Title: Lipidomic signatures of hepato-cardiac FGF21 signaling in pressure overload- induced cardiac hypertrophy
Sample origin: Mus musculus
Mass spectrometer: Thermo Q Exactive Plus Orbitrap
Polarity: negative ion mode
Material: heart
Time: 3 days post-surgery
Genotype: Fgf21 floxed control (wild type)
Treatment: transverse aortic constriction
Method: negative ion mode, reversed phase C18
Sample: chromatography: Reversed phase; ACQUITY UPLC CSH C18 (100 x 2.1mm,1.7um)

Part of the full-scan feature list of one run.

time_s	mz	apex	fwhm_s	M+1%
79	164.9956	6.8e4	9	-
79	415.0016	6.1e4	7	-
80	336.9933	6.8e4	11	-
80	715.2759	6.6e4	9	-
81	470.3489	1.7e5	7	27
81	402.8812	8.2e4	11	-
81	281.2488	1.4e5	7	-
81	283.7816	6.1e4	15	-
82	358.8483	6.3e4	18	-
84	584.3575	1.0e5	7	32
84	592.3627	1.0e5	11	-
84	390.2690	9.3e4	7	-
85	450.3594	1.6e5	7	29
86	417.8763	8.4e4	25	-
86	684.4100	7.0e4	6	38
86	524.3361	1.5e5	8	30
88	555.3503	2.3e5	8	-
88	242.9056	8.4e4	29	-
89	526.3518	2.0e5	7	33
93	466.2941	7.9e4	7	-
97	299.7766	6.1e4	26	-
97	462.2996	2.4e5	7	24
98	300.7844	8.8e4	23	-
100	198.8735	2.1e5	3	-
102	234.8195	8.3e4	21	-
104	197.8558	8.9e4	27	-
105	508.3312	1.2e5	6	-
107	716.2935	2.3e5	7	-
107	332.8272	1.2e5	14	-
107	314.8609	9.5e4	11	-
107	558.3336	8.0e4	9	-
107	509.3335	6.4e4	5	-
107	821.2150	6.3e4	7	-
107	451.0027	5.9e4	11	-
108	698.3205	6.3e4	8	-
109	1091.7268	2.2e5	6	58
109	301.9558	1.1e5	10	-
109	819.2168	9.8e4	7	-
109	472.3646	7.6e4	9	-
109	212.9971	6.6e4	4	-
109	820.2153	1.0e5	7	-
109	636.3500	9.5e4	7	-
109	183.8550	8.6e4	10	-
109	671.2858	6.1e4	7	-
110	682.3399	1.6e5	7	46
110	358.8482	8.2e4	14	-
110	283.2645	6.3e4	8	-
110	652.3838	7.6e4	17	-
110	243.9135	6.4e4	14	-
110	288.9039	6.0e4	12	-
112	594.3785	1.9e5	7	34
112	277.8748	8.9e4	20	-
112	564.3312	9.2e4	10	-
113	219.8322	1.3e5	40	-
113	417.8763	8.5e4	9	-
113	401.8811	2.2e5	16	-
113	198.8735	7.0e4	12	-
113	230.9881	6.2e4	4	-
114	456.1615	9.5e4	6	-
115	327.2336	1.2e5	5	-
115	183.9161	6.1e4	13	-
117	327.1275	7.7e4	6	-
118	212.9972	6.6e4	8	-
119	308.9980	7.8e4	11	-
119	245.0039	6.7e4	4	-
119	248.9991	6.5e4	11	-
119	208.9835	6.3e4	26	-
119	195.0065	6.0e4	11	-
120	229.0089	8.7e4	11	-
120	465.0179	7.7e4	10	-
120	469.0295	7.5e4	10	-
120	353.0246	6.4e4	26	-
120	511.0399	6.0e4	10	-
120	421.0121	5.9e4	24	-
120	583.0401	5.8e4	13	-
120	220.8868	2.5e5	3	-
120	323.0139	1.0e5	11	-
120	373.0109	9.4e4	11	-
120	333.0187	8.1e4	10	-
120	451.0391	6.9e4	10	-
120	479.0338	6.5e4	11	-
121	259.0010	1.4e5	12	-
121	355.0202	1.3e5	9	-
121	209.0036	1.2e5	10	-
121	351.0090	1.1e5	11	-
121	415.0214	8.3e4	11	-
121	473.2830	7.9e4	6	-
121	529.1208	7.8e4	5	-
121	363.0094	7.7e4	24	-
121	501.0365	6.9e4	10	-
121	666.5372	6.4e4	5	-
122	667.5333	2.7e5	5	33
122	429.1956	1.8e5	6	-
122	724.4597	8.5e4	6	-
122	497.0246	7.0e4	11	-
122	162.9976	6.7e4	11	-
122	301.0120	6.5e4	12	-
122	519.0269	6.3e4	10	-
122	226.9944	1.1e5	12	-
122	305.0232	8.5e4	10	-
122	267.0064	6.8e4	15	-
122	204.9886	6.5e4	10	-
123	156.9798	2.6e5	10	-
123	412.1929	1.2e5	7	-
123	192.9885	8.9e4	9	-
123	383.0154	8.4e4	10	-
123	245.0043	8.4e4	6	-
123	223.0194	8.3e4	9	-
123	230.9883	7.7e4	10	-
123	503.1553	7.5e4	7	-
123	463.0229	7.2e4	10	-
123	381.0000	7.0e4	7	-
123	368.9995	6.9e4	10	-
123	435.0274	6.8e4	9	-
123	154.9913	6.7e4	10	-
123	643.0409	6.5e4	10	-
123	353.0046	6.3e4	10	-
123	307.0024	6.0e4	31	-
123	551.0332	5.9e4	13	-
123	487.0204	5.8e4	11	-
123	629.0252	5.8e4	12	-
123	273.0170	1.1e5	8	-
123	405.0172	9.5e4	9	-
123	397.0309	7.2e4	9	-
123	234.9996	7.1e4	13	-
123	417.0171	7.1e4	11	-
123	289.0119	6.9e4	11	-
123	419.0330	6.9e4	10	-
123	369.0359	6.7e4	11	-
123	276.9915	6.6e4	10	-
123	529.0309	6.6e4	10	-
123	483.0091	6.0e4	11	-
123	271.0213	5.8e4	8	-
124	241.0103	1.3e5	10	-
124	291.0075	1.1e5	10	-
124	214.9931	8.6e4	10	-
124	337.0298	8.3e4	10	-
124	545.0256	6.6e4	11	-
124	547.0215	6.2e4	11	-
124	197.0023	8.8e4	9	-
124	180.9883	8.7e4	15	-
124	186.9978	8.2e4	11	-
124	387.0268	8.0e4	10	-
124	561.0371	7.5e4	9	-
124	365.0247	7.0e4	10	-
124	455.0142	6.4e4	12	-
124	403.0216	5.8e4	13	-
125	437.0234	7.8e4	11	-
125	433.0119	7.3e4	10	-
126	341.0044	1.1e5	10	-
126	447.0276	7.5e4	11	-
126	401.0057	7.2e4	13	-
126	403.1587	1.1e5	6	-
126	423.0084	5.9e4	24	-
129	219.8322	8.3e4	48	-
129	158.9770	6.0e4	5	-
132	229.8612	8.3e4	51	-
135	379.1589	1.9e5	6	-
135	401.8812	1.2e5	49	-
136	200.8510	1.7e5	48	-
136	408.1615	6.9e4	6	-
137	287.9039	1.3e5	51	-
140	198.8735	1.0e5	14	-
152	197.8558	7.8e4	49	-
156	234.8196	1.0e5	44	-
159	299.7766	6.1e4	43	-
160	417.8763	8.2e4	45	-
161	215.8453	2.1e5	50	-
163	222.8838	1.4e5	4	-
164	300.7845	7.8e4	48	-
165	541.1290	5.8e4	7	-
172	356.1602	6.6e4	5	-
173	384.1618	2.5e5	6	20
173	498.1388	8.5e4	5	-
174	400.1564	8.2e4	5	-
175	212.9973	7.5e4	8	-
175	252.9905	6.0e4	21	-
176	229.0089	8.6e4	17	-
176	465.0179	7.3e4	13	-
176	230.9883	6.7e4	18	-
176	154.9913	5.9e4	16	-
176	397.0309	5.9e4	15	-
176	385.0113	5.9e4	20	-
177	192.9885	8.3e4	12	-
177	529.0306	7.9e4	12	-
177	419.0328	7.4e4	15	-
177	267.0063	6.6e4	17	-
177	207.0042	6.6e4	11	-
177	455.0139	6.5e4	16	-
177	363.0093	6.2e4	14	-
177	429.0368	6.2e4	10	-
177	653.0444	5.9e4	12	-
177	621.0377	5.8e4	12	-
177	611.0336	7.4e4	14	-
177	469.0296	7.3e4	14	-
177	212.9969	7.3e4	6	-
177	497.0245	6.8e4	13	-
177	547.0215	6.7e4	16	-
177	245.0041	6.7e4	16	-
177	431.0324	6.3e4	5	-
